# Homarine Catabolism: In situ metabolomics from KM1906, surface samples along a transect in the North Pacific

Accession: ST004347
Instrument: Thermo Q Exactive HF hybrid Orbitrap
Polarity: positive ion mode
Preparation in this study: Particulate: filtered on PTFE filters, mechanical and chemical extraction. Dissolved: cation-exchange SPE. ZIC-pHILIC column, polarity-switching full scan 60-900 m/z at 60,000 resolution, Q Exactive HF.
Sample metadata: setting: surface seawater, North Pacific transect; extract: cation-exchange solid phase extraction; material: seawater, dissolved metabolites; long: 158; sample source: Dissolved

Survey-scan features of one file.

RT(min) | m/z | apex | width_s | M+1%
17.24 | 256.984 | 1.6e4 | 22 | -
17.24 | 180.940 | 1.6e4 | 11 | -
17.24 | 209.154 | 1.5e4 | 31 | -
17.26 | 77.039 | 4.5e4 | 69 | -
17.26 | 277.098 | 2.4e4 | 39 | -
17.26 | 404.859 | 2.2e4 | 37 | -
17.26 | 139.112 | 1.9e4 | 28 | -
17.26 | 239.128 | 1.7e4 | 115 | -
17.26 | 416.374 | 1.6e4 | 36 | -
17.26 | 211.062 | 1.6e4 | 30 | -
17.28 | 422.870 | 5.5e4 | 178 | 22
17.28 | 482.837 | 2.3e4 | 134 | -
17.28 | 296.918 | 2.3e4 | 47 | -
17.28 | 213.279 | 2.0e4 | 5 | -
17.28 | 125.082 | 1.8e4 | 112 | -
17.28 | 215.164 | 1.7e4 | 11 | -
17.28 | 234.116 | 1.7e4 | 37 | -
17.28 | 214.905 | 1.6e4 | 18 | -
17.29 | 122.007 | 5.7e4 | 184 | -
17.29 | 274.910 | 3.4e4 | 35 | -
17.29 | 315.921 | 2.8e4 | 33 | -
17.29 | 418.895 | 2.6e4 | 63 | -
17.29 | 106.972 | 2.5e4 | 55 | -
17.29 | 323.910 | 2.0e4 | 154 | -
17.29 | 117.139 | 1.6e4 | 14 | -
17.29 | 477.869 | 1.6e4 | 7 | -
17.31 | 150.027 | 3.0e4 | 53 | -
17.31 | 82.014 | 1.6e4 | 14 | -
17.32 | 240.143 | 2.0e4 | 69 | -
17.32 | 100.040 | 1.7e4 | 52 | -
17.32 | 173.081 | 1.7e4 | 34 | -
17.32 | 72.045 | 1.6e4 | 36 | -
17.34 | 136.950 | 5.1e4 | 21 | -
17.34 | 240.919 | 4.0e4 | 96 | -
17.34 | 362.929 | 2.1e4 | 39 | -
17.34 | 436.343 | 1.6e4 | 12 | -
17.35 | 300.885 | 4.8e4 | 55 | -
17.37 | 313.984 | 3.3e4 | 26 | -
17.37 | 462.147 | 1.9e4 | 19 | -
17.37 | 444.895 | 1.8e4 | 17 | -
17.37 | 88.022 | 1.5e4 | 41 | -
17.38 | 381.881 | 2.2e4 | 28 | -
17.38 | 218.896 | 1.6e4 | 23 | -
17.38 | 123.081 | 1.6e4 | 14 | -
17.40 | 163.033 | 1.7e4 | 25 | -
17.40 | 109.077 | 1.6e4 | 115 | -
17.40 | 184.920 | 1.5e4 | 44 | -
17.41 | 401.888 | 5.2e4 | 178 | -
17.41 | 220.926 | 4.8e4 | 92 | -
17.43 | 186.912 | 1.7e4 | 34 | -
17.43 | 423.869 | 1.6e4 | 21 | -
17.45 | 186.953 | 2.3e4 | 35 | -
17.45 | 280.900 | 2.3e4 | 27 | -
17.45 | 216.160 | 1.6e4 | 34 | -
17.45 | 164.971 | 1.5e4 | 8 | -
17.46 | 186.944 | 5.4e4 | 91 | -
17.46 | 452.882 | 4.2e4 | 59 | -
17.48 | 536.864 | 1.6e4 | 20 | -
17.49 | 185.154 | 1.6e4 | 18 | -
17.51 | 274.937 | 1.8e4 | 22 | -
17.51 | 195.122 | 1.8e4 | 97 | -
17.51 | 221.017 | 1.5e4 | 14 | -
17.51 | 157.123 | 1.5e4 | 26 | -
17.51 | 180.940 | 1.5e4 | 6 | -
17.52 | 351.938 | 2.9e4 | 32 | -
17.52 | 129.957 | 2.0e4 | 99 | -
17.52 | 131.163 | 1.8e4 | 24 | -
17.52 | 226.937 | 1.8e4 | 25 | -
17.54 | 203.956 | 7.6e4 | 184 | -
17.54 | 374.904 | 3.0e4 | 73 | -
17.54 | 212.936 | 1.7e4 | 61 | -
17.54 | 94.046 | 1.6e4 | 12 | -
17.54 | 214.984 | 1.5e4 | 33 | -
17.55 | 346.982 | 2.2e4 | 49 | -
17.55 | 411.057 | 1.7e4 | 34 | -
17.55 | 107.061 | 1.6e4 | 18 | -
17.55 | 284.295 | 1.6e4 | 7 | -
17.55 | 340.349 | 1.5e4 | 13 | -
17.57 | 124.042 | 2.9e4 | 24 | -
17.57 | 438.843 | 2.1e4 | 50 | -
17.57 | 97.051 | 2.0e4 | 42 | -
17.57 | 333.056 | 2.0e4 | 67 | -
17.57 | 378.863 | 1.7e4 | 78 | -
17.57 | 98.061 | 1.6e4 | 19 | -
17.59 | 95.061 | 6.2e4 | 32 | -
17.59 | 78.956 | 3.5e4 | 186 | -
17.59 | 208.935 | 2.3e4 | 46 | -
17.59 | 200.968 | 1.7e4 | 12 | -
17.59 | 143.107 | 1.7e4 | 54 | -
17.59 | 213.078 | 1.6e4 | 65 | -
17.60 | 278.903 | 7.9e4 | 183 | -
17.60 | 370.983 | 2.0e4 | 83 | -
17.60 | 496.872 | 1.6e4 | 9 | -
17.60 | 70.041 | 1.6e4 | 15 | -
17.60 | 117.066 | 1.6e4 | 18 | -
17.62 | 142.948 | 6.8e4 | 84 | -
17.62 | 136.950 | 4.4e4 | 11 | -
17.62 | 242.907 | 2.5e4 | 38 | -
17.62 | 230.916 | 2.0e4 | 29 | -
17.62 | 318.900 | 1.7e4 | 7 | -
